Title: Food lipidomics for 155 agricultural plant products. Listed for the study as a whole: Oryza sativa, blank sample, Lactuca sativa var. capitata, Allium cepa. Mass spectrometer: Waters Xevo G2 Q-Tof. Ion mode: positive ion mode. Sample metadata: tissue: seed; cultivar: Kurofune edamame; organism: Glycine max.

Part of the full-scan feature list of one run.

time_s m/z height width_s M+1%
12 153.0922 1.3e3 2 -
12 229.1485 1.1e3 8 -
12 190.9589 1.1e3 7 -
12 129.1032 9.2e2 2 -
12 225.1480 5.5e2 5 -
13 197.1576 7.0e2 2 -
13 281.1355 5.5e2 3 -
13 179.1114 5.5e2 3 -
13 283.1614 8.0e2 8 -
13 149.9359 7.9e2 1 -
13 279.1055 7.1e2 5 -
14 267.1041 1.7e3 8 -
15 519.1158 1.1e3 8 -
15 265.0851 1.1e3 5 -
15 266.1528 9.8e2 5 -
15 134.1192 9.6e2 6 -
15 227.2041 9.0e2 8 -
15 239.0714 8.9e2 5 -
15 295.0915 6.0e2 4 -
16 130.1612 2.1e3 6 -
16 127.0416 1.1e3 7 -
16 227.0670 9.0e2 6 -
16 145.0534 8.9e2 5 -
16 579.1519 8.6e2 7 -
16 132.1021 5.7e2 6 -
17 157.0868 2.1e3 7 -
17 175.1215 1.8e3 6 -
17 188.0720 1.5e3 4 -
17 135.1040 1.3e3 7 -
17 215.1269 1.0e3 5 -
17 269.0761 8.3e2 8 -
17 194.1192 7.6e2 7 -
17 309.1689 7.4e2 7 -
17 217.1083 6.3e2 8 -
19 193.1450 2.3e3 8 -
19 289.0700 1.4e3 7 -
19 209.1191 1.3e3 14 -
19 117.0930 1.1e3 4 -
19 199.0978 1.0e3 7 -
19 114.0933 8.1e2 7 -
19 155.0717 7.8e2 10 -
19 460.1222 7.7e2 4 -
19 267.1271 7.6e2 11 -
19 269.1713 7.6e2 11 -
19 273.0711 6.7e2 6 -
19 188.1305 6.6e2 7 -
20 251.1872 1.6e3 4 -
20 167.1088 1.4e3 13 -
20 171.1029 1.2e3 4 -
20 269.1374 1.0e3 16 -
20 225.1486 7.4e2 4 -
20 179.1054 6.6e2 7 -
20 241.1417 6.4e2 11 -
20 209.1547 6.4e2 10 -
20 288.1877 5.6e2 4 -
21 163.1342 2.2e3 4 -
21 285.0764 2.0e3 6 -
21 273.0766 1.2e3 7 -
21 141.0930 9.9e2 8 -
21 262.1678 9.4e2 9 -
21 183.1371 8.8e2 9 -
21 169.1229 8.3e2 12 -
21 318.1945 6.6e2 10 -
21 215.1658 6.6e2 3 -
21 146.0603 6.1e2 6 -
21 276.1849 5.5e2 5 -
21 213.1132 1.4e3 21 -
21 225.1096 9.3e2 10 -
21 227.1654 9.2e2 8 -
21 207.1590 8.3e2 3 -
21 299.0946 8.2e2 6 -
21 193.1227 7.9e2 10 -
21 244.1620 6.4e2 8 -
21 247.1586 5.8e2 4 -
22 211.0976 8.4e2 12 -
22 107.0733 6.6e2 10 -
22 304.1801 6.4e2 11 -
22 214.1813 1.5e3 4 -
22 181.1238 1.2e3 8 -
22 245.1417 9.2e2 6 -
22 244.1522 8.4e2 5 -
22 220.1213 7.7e2 5 -
22 182.1849 7.4e2 4 -
22 151.1147 6.8e2 7 -
22 165.0916 5.8e2 7 -
23 149.0302 1.1e3 4 -
23 146.9858 1.0e3 3 -
23 255.0269 9.5e2 3 -
23 187.1352 8.3e2 3 -
23 197.1547 8.0e2 16 -
23 245.1360 6.2e2 13 -
23 123.1189 5.7e2 3 -
24 244.1923 1.9e3 8 -
24 227.1713 1.0e3 7 -
24 109.1017 7.9e2 4 -
24 151.0750 7.9e2 3 -
24 253.1789 7.4e2 10 -
24 195.1415 1.0e3 11 -
24 241.1461 7.0e2 3 -
24 156.1102 6.9e2 7 -
